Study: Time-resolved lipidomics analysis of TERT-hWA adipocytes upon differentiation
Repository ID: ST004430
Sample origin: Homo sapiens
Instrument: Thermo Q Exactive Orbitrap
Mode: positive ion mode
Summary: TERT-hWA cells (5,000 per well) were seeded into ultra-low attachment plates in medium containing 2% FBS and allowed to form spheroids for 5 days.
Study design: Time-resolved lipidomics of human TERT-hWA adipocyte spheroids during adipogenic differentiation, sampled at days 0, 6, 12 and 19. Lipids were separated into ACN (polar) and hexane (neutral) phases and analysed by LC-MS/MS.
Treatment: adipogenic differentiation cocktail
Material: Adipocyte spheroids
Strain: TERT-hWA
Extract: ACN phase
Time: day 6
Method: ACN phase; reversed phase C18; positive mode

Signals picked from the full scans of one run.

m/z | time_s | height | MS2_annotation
251.186 | 54 | 1.1e6 | C12H27O5+
255.157 | 54 | 5.9e5 |
268.212 | 54 | 5.0e5 |
252.217 | 54 | 4.1e5 |
277.128 | 54 | 3.3e5 | C12H21O7+
315.178 | 54 | 3.1e5 |
384.296 | 54 | 2.8e5 |
315.084 | 54 | 2.5e5 |
293.173 | 54 | 2.1e5 |
271.152 | 54 | 2.0e5 |
264.181 | 54 | 1.6e5 |
265.189 | 57 | 2.4e6 |
261.110 | 57 | 2.0e6 |
451.165 | 57 | 1.4e6 |
468.192 | 57 | 1.2e6 |
473.147 | 57 | 5.4e5 |
257.024 | 57 | 4.4e5 |
330.152 | 57 | 3.7e5 |
496.223 | 57 | 2.1e5 |
281.173 | 57 | 1.7e5 |
299.269 | 59 | 1.8e6 | C17H35N2O2+
279.093 | 59 | 6.6e5 |
379.246 | 59 | 6.5e5 | C20H36NaO5+
377.230 | 59 | 2.0e5 |
277.178 | 62 | 7.5e5 |
317.136 | 62 | 3.5e5 |
300.254 | 62 | 3.1e5 |
272.186 | 62 | 3.0e5 | C14H26NO4+
327.008 | 65 | 1.0e6 |
318.191 | 65 | 9.9e5 | C15H28NO6+
329.005 | 65 | 9.5e5 |
374.063 | 65 | 6.9e5 |
372.066 | 65 | 6.8e5 |
375.337 | 65 | 5.6e5 | C24H43N2O+
323.147 | 65 | 4.0e5 |
453.168 | 65 | 3.2e5 |
331.002 | 65 | 2.9e5 |
346.223 | 65 | 2.9e5 |
299.183 | 65 | 2.4e5 |
301.164 | 65 | 1.8e5 |
300.217 | 65 | 1.7e5 |
460.270 | 67 | 5.6e6 | C26H38NO6+
415.212 | 67 | 1.8e6 |
433.242 | 67 | 1.1e6 |
437.194 | 67 | 3.7e5 |
271.188 | 67 | 3.3e5 |
486.266 | 67 | 3.2e5 |
266.233 | 67 | 1.8e5 |
311.185 | 67 | 1.6e5 |
321.242 | 73 | 7.1e5 | C20H33O3+
361.235 | 73 | 4.3e5 |
338.269 | 73 | 1.9e5 |
279.196 | 73 | 1.8e5 |
356.279 | 73 | 1.7e5 |
303.232 | 73 | 1.6e5 |
432.251 | 76 | 2.4e7 |
387.193 | 76 | 1.1e7 |
404.220 | 76 | 6.8e6 |
409.175 | 76 | 6.5e6 |
425.149 | 76 | 2.5e6 |
458.247 | 76 | 8.6e5 |
290.269 | 76 | 5.5e5 |
384.311 | 76 | 5.1e5 |
418.235 | 76 | 4.8e5 |
450.202 | 76 | 4.7e5 |
488.314 | 76 | 4.1e5 |
324.275 | 76 | 3.3e5 | C16H38NO5+
343.296 | 76 | 3.1e5 | C19H39N2O3+
307.248 | 76 | 2.4e5 | C16H35O5+
457.251 | 76 | 2.4e5 |
475.293 | 76 | 2.3e5 |
272.259 | 78 | 4.2e5 |
354.285 | 81 | 8.3e6 | C17H40NO6+
382.317 | 81 | 8.1e5 |
372.136 | 81 | 3.3e5 |
320.207 | 86 | 1.4e6 |
348.238 | 86 | 1.3e6 |
325.162 | 86 | 4.5e5 |
304.300 | 86 | 3.7e5 | C21H38N [M]+
360.311 | 86 | 2.8e5 |
341.136 | 86 | 2.2e5 |
332.280 | 86 | 2.2e5 |
322.238 | 92 | 2.1e6 |
294.207 | 92 | 2.1e6 | C17H28NO3+
388.212 | 92 | 6.6e5 |
343.154 | 92 | 2.7e5 |
360.181 | 92 | 2.4e5 |
365.136 | 92 | 1.8e5 |
311.183 | 94 | 2.7e5 |
267.196 | 97 | 9.8e5 |
313.285 | 97 | 8.7e5 | C18H37N2O2+
312.254 | 97 | 4.6e5 |
358.343 | 97 | 1.7e5 |
358.202 | 100 | 4.0e6 | C21H28NO4+
313.144 | 100 | 2.0e6 |
335.126 | 100 | 7.6e5 |
351.100 | 100 | 4.1e5 |
533.385 | 110 | 1.8e5 |
485.357 | 110 | 1.7e5 |
460.294 | 110 | 1.6e5 |
504.321 | 110 | 1.6e5 |
279.159 | 113 | 9.6e6 | C16H23O4+
324.217 | 113 | 8.0e6 | C18H30NO4+
267.172 | 113 | 4.1e6 | C12H28O4P+
301.141 | 113 | 3.1e6 |
312.230 | 113 | 1.6e6 |
317.115 | 113 | 3.4e5 |
441.330 | 113 | 2.6e5 |
463.343 | 113 | 2.2e5 |
500.278 | 113 | 1.6e5 |
406.280 | 116 | 9.3e5 |
383.204 | 116 | 4.0e5 |
259.191 | 116 | 3.9e5 |
304.249 | 116 | 3.3e5 |
378.249 | 116 | 3.1e5 |
419.317 | 116 | 2.9e5 |
361.222 | 116 | 2.8e5 |
371.327 | 116 | 2.5e5 | C21H43N2O3+
820.600 | 116 | 1.7e5 |
399.251 | 118 | 9.4e5 | C18H40O7P+
444.309 | 118 | 3.2e5 |
776.574 | 118 | 3.2e5 |
300.290 | 118 | 3.0e5 |
273.185 | 118 | 1.7e5 |
732.548 | 121 | 4.7e5 |
570.422 | 124 | 1.6e5 | C28H60NO10+
688.521 | 126 | 7.1e5 |
414.183 | 126 | 2.6e5 |
526.396 | 126 | 2.1e5 | C26H56NO9+
426.322 | 126 | 1.8e5 |
644.495 | 129 | 9.8e5 |
308.280 | 129 | 3.2e5 |
322.295 | 129 | 2.5e5 |
600.469 | 132 | 1.4e6 |
678.479 | 132 | 3.2e5 |
332.331 | 132 | 2.5e5 |
482.370 | 132 | 2.4e5 | C24H52NO8+
556.443 | 134 | 1.6e6 |
434.170 | 134 | 8.3e5 |
389.112 | 134 | 5.3e5 |
438.343 | 134 | 3.0e5 | C22H48NO7+
411.094 | 134 | 2.7e5 |
406.139 | 134 | 1.9e5 |
634.453 | 137 | 5.6e5 | C33H64NO10+
494.325 | 137 | 4.5e5 |
394.317 | 137 | 2.5e5 |
376.270 | 137 | 2.5e5 |
348.238 | 137 | 2.2e5 |
264.254 | 137 | 1.9e5 | C14H34NO3+
512.416 | 140 | 2.0e6 | C26H58NO8+
590.427 | 140 | 8.5e5 |
468.390 | 142 | 2.1e6 |
448.291 | 142 | 8.9e5 |
403.233 | 142 | 5.0e5 |
425.215 | 142 | 4.0e5 |
546.401 | 145 | 9.9e5 | C29H56NO8+
544.341 | 145 | 1.8e5 | LPC 20:4, C28H50NO7P [M+H]+
424.364 | 148 | 2.4e6 |
502.374 | 148 | 1.6e6 |
502.294 | 148 | 6.0e5 |
463.343 | 148 | 1.6e5 |
373.238 | 150 | 4.8e5 |
380.337 | 153 | 1.8e6 |
458.348 | 153 | 1.5e6 |
486.380 | 153 | 2.3e5 |
363.311 | 153 | 2.1e5 |
419.317 | 153 | 1.7e5 |
414.322 | 156 | 1.3e6 |
326.378 | 156 | 1.1e6 |
442.353 | 156 | 3.5e5 |
776.574 | 156 | 2.1e5 |
353.267 | 156 | 1.8e5 |
314.342 | 159 | 1.2e6 |
336.311 | 159 | 1.1e6 | C18H42NO4+
364.342 | 159 | 5.7e5 |
319.285 | 159 | 2.5e5 |
370.296 | 161 | 7.6e5 | C21H40NO4+
482.325 | 161 | 5.0e5 |
398.327 | 161 | 4.5e5 |
320.316 | 161 | 3.6e5 |
732.548 | 161 | 2.8e5 |
343.204 | 164 | 5.7e5 | C18H32O4P+
388.262 | 164 | 4.9e5 |
284.331 | 164 | 4.4e5 |
688.521 | 164 | 3.9e5 |
331.224 | 164 | 1.6e5 |
644.495 | 167 | 5.2e5 |
600.469 | 172 | 6.2e5 | Polidocanol, C30H62O10 [M+NH4]+
556.443 | 175 | 7.8e5 | C28H62NO9+
408.332 | 175 | 1.7e5 |
408.230 | 177 | 4.4e5 |
512.416 | 180 | 1.0e6 | C26H58NO8+
402.358 | 180 | 3.0e5 |
468.390 | 185 | 1.2e6 |
364.306 | 185 | 1.8e5 |
424.364 | 191 | 1.2e6 |
530.348 | 191 | 4.2e5 |
502.317 | 191 | 2.0e5 |
334.332 | 193 | 3.2e5 |
508.189 | 196 | 1.3e6 |
